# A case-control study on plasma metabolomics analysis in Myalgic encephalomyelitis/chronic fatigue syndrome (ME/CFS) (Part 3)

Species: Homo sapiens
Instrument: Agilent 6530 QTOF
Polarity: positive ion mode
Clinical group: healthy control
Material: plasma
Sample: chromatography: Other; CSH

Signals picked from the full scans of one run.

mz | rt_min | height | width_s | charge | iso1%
323.193 | 12.11 | 2.3e3 | 3 | - | -
494.409 | 12.12 | 3.5e3 | 28 | - | -
578.945 | 12.12 | 3.5e3 | 6 | - | -
323.198 | 12.12 | 3.2e3 | 6 | - | -
560.953 | 12.12 | 3.0e3 | 3 | - | -
992.956 | 12.12 | 2.8e3 | 7 | - | -
978.930 | 12.12 | 2.8e3 | 7 | 1 | 55
353.246 | 12.12 | 2.5e3 | 10 | - | -
281.267 | 12.12 | 2.5e3 | 3 | - | -
960.843 | 12.12 | 2.5e3 | 8 | - | -
876.796 | 12.13 | 2.6e3 | 17 | - | -
852.798 | 12.14 | 5.6e3 | 17 | 1 | 68
924.009 | 12.14 | 3.4e3 | 12 | - | -
302.143 | 12.14 | 3.3e3 | 8 | - | -
450.355 | 12.14 | 2.9e3 | 8 | - | -
265.143 | 12.14 | 2.7e3 | 17 | - | -
338.238 | 12.14 | 2.3e3 | 5 | - | -
436.340 | 12.14 | 2.3e3 | 3 | - | -
1074.914 | 12.15 | 7.1e3 | 10 | 1 | 91
393.288 | 12.15 | 3.9e3 | 22 | - | -
1391.182 | 12.15 | 2.7e3 | 7 | - | -
195.125 | 12.16 | 2.6e3 | 4 | - | -
256.237 | 12.16 | 2.4e3 | 4 | - | -
794.763 | 12.19 | 2.4e3 | 4 | - | -
159.028 | 12.20 | 3.1e3 | 35 | - | -
300.286 | 12.21 | 3.0e3 | 22 | - | -
1163.088 | 12.21 | 2.8e3 | 3 | 1 | 94
521.892 | 12.21 | 2.7e3 | 23 | - | -
263.265 | 12.21 | 2.5e3 | 6 | - | -
254.241 | 12.22 | 4.8e3 | 30 | - | -
136.063 | 12.22 | 3.1e3 | 10 | - | -
370.350 | 12.23 | 2.9e3 | 7 | - | -
578.945 | 12.23 | 2.8e3 | 6 | 1 | 57
390.283 | 12.24 | 2.9e3 | 17 | - | -
134.100 | 12.25 | 3.1e3 | 3 | - | -
534.906 | 12.25 | 2.5e3 | 7 | - | -
186.992 | 12.25 | 4.5e3 | 24 | - | -
122.121 | 12.25 | 3.4e3 | 8 | - | -
1347.130 | 12.25 | 3.0e3 | 14 | - | -
138.125 | 12.25 | 3.0e3 | 10 | - | -
136.067 | 12.25 | 2.9e3 | 5 | - | -
1113.068 | 12.26 | 5.8e3 | 2 | 1 | 100
150.027 | 12.26 | 4.6e3 | 39 | - | -
1127.078 | 12.26 | 2.9e3 | 2 | 1 | 102
748.039 | 12.26 | 2.6e3 | 24 | - | -
302.145 | 12.26 | 2.5e3 | 19 | - | -
1275.090 | 12.27 | 5.4e3 | 11 | 1 | 79
1025.961 | 12.27 | 3.6e3 | 3 | - | -
465.377 | 12.28 | 3.1e3 | 34 | - | -
521.891 | 12.29 | 2.7e3 | 9 | - | -
195.221 | 12.29 | 2.5e3 | 16 | - | -
408.254 | 12.30 | 2.8e3 | 3 | - | -
544.924 | 12.30 | 2.8e3 | 33 | - | -
281.164 | 12.30 | 4.6e3 | 25 | - | -
352.247 | 12.31 | 9.1e3 | 44 | - | -
267.255 | 12.31 | 9.1e3 | 52 | - | -
1391.176 | 12.31 | 4.0e3 | 16 | 1 | 52
778.595 | 12.31 | 3.6e3 | 15 | - | -
1096.017 | 12.31 | 3.4e3 | 2 | 1 | 102
1086.030 | 12.31 | 3.2e3 | 2 | - | -
506.413 | 12.31 | 2.8e3 | 8 | - | -
1504.265 | 12.31 | 2.5e3 | 7 | - | -
255.236 | 12.32 | 9.0e3 | 31 | - | -
394.234 | 12.32 | 3.4e3 | 10 | - | -
1348.132 | 12.32 | 3.0e3 | 12 | 1 | 75
160.086 | 12.32 | 3.0e3 | 5 | - | -
303.307 | 12.33 | 2.4e3 | 12 | - | -
283.263 | 12.34 | 2.8e3 | 20 | - | -
329.247 | 12.34 | 2.8e3 | 8 | - | -
338.339 | 12.34 | 2.4e3 | 19 | - | -
199.174 | 12.34 | 3.8e3 | 19 | - | -
136.068 | 12.35 | 3.0e3 | 6 | - | -
924.018 | 12.35 | 2.8e3 | 12 | - | -
545.927 | 12.35 | 2.7e3 | 16 | - | -
281.265 | 12.36 | 2.7e3 | 4 | - | -
533.906 | 12.37 | 4.6e3 | 52 | - | -
406.251 | 12.37 | 2.7e3 | 6 | - | -
135.084 | 12.38 | 8.3e3 | 51 | - | -
1389.173 | 12.38 | 4.1e3 | 18 | 1 | 118
315.232 | 12.38 | 2.9e3 | 16 | - | -
450.352 | 12.40 | 3.2e3 | 14 | - | -
425.200 | 12.43 | 5.3e3 | 4 | - | -
146.071 | 12.43 | 2.9e3 | 14 | - | -
252.226 | 12.44 | 7.9e3 | 31 | - | -
436.322 | 12.44 | 2.3e3 | 3 | - | -
300.147 | 12.45 | 5.1e3 | 9 | - | -
281.165 | 12.45 | 3.9e3 | 3 | - | -
545.933 | 12.45 | 3.0e3 | 7 | - | -
521.894 | 12.45 | 2.5e3 | 2 | - | -
778.608 | 12.46 | 3.1e3 | 10 | - | -
249.254 | 12.46 | 2.9e3 | 7 | - | -
302.149 | 12.47 | 2.3e3 | 6 | - | -
238.211 | 12.48 | 7.1e3 | 42 | - | -
406.260 | 12.48 | 2.9e3 | 7 | - | -
303.305 | 12.48 | 2.5e3 | 9 | - | -
196.865 | 12.48 | 2.4e3 | 8 | - | -
663.459 | 12.49 | 3.5e3 | 7 | - | -
198.182 | 12.49 | 2.8e3 | 7 | - | -
329.246 | 12.49 | 2.4e3 | 8 | - | -
464.373 | 12.49 | 7.7e3 | 61 | - | -
